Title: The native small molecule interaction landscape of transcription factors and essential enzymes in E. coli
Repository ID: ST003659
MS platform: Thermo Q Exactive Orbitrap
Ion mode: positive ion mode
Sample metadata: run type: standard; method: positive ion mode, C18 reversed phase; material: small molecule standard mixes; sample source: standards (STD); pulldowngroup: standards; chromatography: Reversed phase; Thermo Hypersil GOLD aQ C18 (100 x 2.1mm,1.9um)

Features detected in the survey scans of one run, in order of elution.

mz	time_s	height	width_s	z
621.630	507	4.0e4	12	-
528.499	508	1.1e5	22	-
416.214	508	3.9e4	8	-
758.222	509	2.4e5	6	1
253.252	509	3.9e4	9	-
221.154	509	3.9e4	10	-
353.340	510	4.7e4	10	-
651.651	510	4.1e4	9	-
177.993	511	3.9e4	6	-
703.427	512	4.1e4	4	-
247.169	512	3.8e4	11	-
513.507	514	1.5e5	20	-
366.324	514	8.2e4	27	-
223.133	514	4.4e4	10	-
644.494	516	7.3e4	42	-
489.313	516	4.8e4	8	-
325.272	516	4.8e4	60	-
281.210	516	4.4e4	61	-
388.254	516	3.7e4	11	-
371.226	516	3.6e4	7	-
642.630	517	6.5e4	22	-
655.647	517	5.5e4	11	-
500.278	517	5.1e4	67	-
587.308	517	4.7e4	7	-
444.338	517	4.7e4	7	-
497.424	517	3.9e4	15	-
847.840	518	2.8e5	9	1
575.489	518	2.1e5	8	-
543.543	518	1.0e5	7	-
535.520	518	7.9e4	13	-
537.213	518	7.3e4	7	-
571.460	518	5.4e4	15	-
272.951	518	4.5e4	12	-
628.499	518	4.3e4	22	-
678.462	519	2.7e5	7	1
299.305	519	1.7e5	8	-
622.625	519	1.1e5	7	-
551.514	519	9.2e4	6	-
537.873	519	7.1e4	7	-
197.117	519	6.1e4	38	-
235.133	519	5.5e4	59	-
223.206	519	5.4e4	43	-
335.183	519	5.4e4	29	-
286.931	519	5.3e4	12	-
178.946	519	5.2e4	35	-
579.546	519	5.0e4	10	-
269.174	519	4.8e4	21	-
875.970	519	4.8e4	8	-
513.419	519	4.7e4	13	-
781.942	519	4.6e4	26	-
632.456	520	1.5e5	7	1
665.486	520	1.1e5	7	-
254.247	520	9.2e4	10	-
627.430	520	6.0e4	6	-
377.325	520	4.4e4	15	-
185.153	520	4.0e4	11	-
849.845	521	7.6e4	7	-
309.326	521	5.1e4	11	-
275.164	521	4.5e4	34	-
481.474	521	4.5e4	14	-
191.107	521	4.5e4	41	-
221.154	521	4.3e4	21	-
823.506	523	5.0e4	14	-
946.048	524	4.5e4	8	-
363.309	524	3.9e4	12	-
532.490	524	3.8e4	6	-
207.174	525	4.9e4	31	-
209.190	525	4.6e4	65	-
307.152	525	3.9e4	20	-
181.159	526	5.3e4	87	-
163.075	526	4.8e4	105	-
661.537	527	5.1e4	18	-
400.351	527	4.9e4	36	-
523.471	528	6.2e4	7	-
253.180	528	5.3e4	38	-
339.345	528	4.6e4	24	-
299.258	528	4.3e4	10	-
339.178	528	3.9e4	8	-
515.413	529	8.9e4	8	-
563.464	529	4.9e4	7	-
221.190	529	4.2e4	40	-
626.385	529	4.0e4	7	-
267.232	529	4.0e4	41	-
280.162	529	3.6e4	7	-
408.368	530	3.6e4	28	-
563.552	531	3.1e5	18	1
453.860	531	3.9e4	13	-
293.246	531	3.8e4	10	-
585.533	532	9.5e4	16	1
206.987	532	3.2e4	8	-
367.301	533	4.1e4	13	-
223.133	533	3.5e4	7	-
177.127	534	3.4e4	13	-
549.537	535	5.9e4	6	-
167.143	535	3.7e4	22	-
445.120	536	4.0e4	16	-
406.329	536	3.9e4	10	-
191.179	536	3.3e4	16	-
832.241	537	1.1e5	6	-
833.242	537	9.5e4	6	1
353.194	537	3.8e4	16	-
772.274	538	8.7e4	6	1
367.210	538	3.7e4	35	-
218.920	538	3.4e4	10	-
197.079	539	3.9e4	8	-
323.916	539	3.9e4	26	-
207.174	539	3.6e4	17	-
383.334	542	3.8e4	31	-
283.226	543	3.6e4	24	-
411.199	543	3.2e4	19	-
654.333	545	3.3e4	14	-
257.151	546	3.7e4	10	-
571.462	546	3.2e4	10	-
365.194	546	3.1e4	10	-
643.612	547	1.3e5	17	1
306.277	547	3.2e4	9	-
628.500	548	3.7e4	12	-
605.624	549	3.5e4	5	-
283.188	549	3.4e4	13	-
180.102	550	3.5e4	21	-
781.460	551	6.0e4	16	-
206.988	551	3.8e4	8	-
510.312	552	3.5e4	13	-
197.118	552	3.5e4	8	-
308.973	553	5.4e4	41	-
177.993	553	4.8e4	35	-
679.430	554	4.5e4	4	-
327.142	554	4.1e4	26	-
453.860	554	4.1e4	20	-
556.530	555	7.2e4	28	-
497.424	555	3.2e4	16	-
183.063	556	3.5e4	10	-
223.981	557	5.0e4	21	-
299.258	558	4.5e4	22	-
193.970	558	4.2e4	22	-
269.174	558	3.7e4	13	-
766.581	560	4.6e4	25	-
237.960	560	4.1e4	17	-
161.096	560	3.2e4	5	-
167.143	560	3.1e4	6	-
853.726	561	6.3e4	45	-
860.953	561	5.7e4	40	-
379.282	561	4.6e4	23	-
846.937	561	4.3e4	44	-
353.194	561	4.1e4	16	-
193.159	561	3.6e4	20	-
540.534	562	2.5e5	22	1
607.565	562	1.4e5	17	-
974.899	562	5.5e4	29	-
522.351	562	5.3e4	26	-
647.558	563	2.7e5	17	1
642.603	563	8.1e4	16	-
644.494	563	4.8e4	15	-
164.115	563	4.3e4	8	-
299.147	563	4.2e4	28	-
477.199	563	3.6e4	5	-
666.687	564	1.5e5	19	1
571.461	564	5.2e4	13	-
276.946	564	4.8e4	4	-
907.955	564	4.1e4	36	-
253.253	564	4.1e4	19	-
783.938	564	3.8e4	9	-
665.491	565	3.1e5	9	1
603.522	565	2.2e5	8	1
706.494	565	2.0e5	10	1
660.489	565	1.5e5	10	1
608.568	565	8.2e4	15	-
327.337	565	6.9e4	11	-
565.924	565	6.7e4	9	-
579.545	565	6.0e4	9	-
655.462	565	5.8e4	5	-
585.533	565	5.6e4	6	-
178.946	565	5.4e4	17	-
272.951	565	5.0e4	9	-
439.381	565	4.4e4	6	-
383.333	565	3.7e4	4	-
309.326	566	2.6e5	9	1
281.295	566	2.6e5	10	1
650.656	566	1.7e5	8	-
633.603	566	7.5e4	8	-
664.671	566	6.7e4	8	-
345.335	566	5.6e4	5	-
946.051	566	5.4e4	40	-
369.122	566	5.4e4	43	-
601.527	566	5.2e4	8	-
790.402	566	4.5e4	9	-
434.170	566	4.2e4	14	-
444.337	566	4.1e4	10	-
702.536	566	4.1e4	13	-
257.151	567	4.7e4	8	-
299.305	567	4.5e4	8	-
848.771	568	5.6e4	53	-
780.942	568	4.9e4	8	-
499.827	568	3.9e4	14	-
221.190	568	3.7e4	14	-
730.352	569	2.1e5	8	1
731.489	569	5.5e4	7	-
181.085	569	4.5e4	17	-
457.242	569	4.3e4	34	-
223.132	569	4.2e4	20	-
906.259	570	7.9e4	5	1
742.496	570	4.8e4	17	-
160.953	570	4.5e4	10	-
513.419	570	4.5e4	12	-
221.154	570	3.8e4	16	-
654.332	570	3.7e4	8	-
628.499	571	4.8e4	32	-
193.159	573	3.7e4	20	-
291.230	574	4.0e4	17	-
219.063	574	3.9e4	8	-
283.225	574	3.7e4	21	-
614.569	575	5.4e4	20	-
383.334	575	3.9e4	6	-
297.168	575	3.8e4	15	-
275.164	575	3.7e4	7	-
355.070	575	3.3e4	8	-
586.541	577	1.1e5	8	-
327.142	577	3.6e4	7	-
591.583	578	2.4e5	21	1
299.258	579	3.8e4	7	-
644.495	580	4.3e4	7	-
281.100	580	3.8e4	18	-
783.939	580	3.5e4	6	-
584.600	580	3.4e4	13	-
191.107	581	3.9e4	10	-
617.512	583	1.0e5	10	-
577.519	583	5.7e4	7	-
383.168	583	3.4e4	5	-
577.568	585	6.1e4	12	-
498.902	585	5.3e4	4	-
439.383	585	3.5e4	8	-
275.163	587	3.5e4	5	-
283.300	587	3.3e4	5	-
355.070	589	3.6e4	13	-
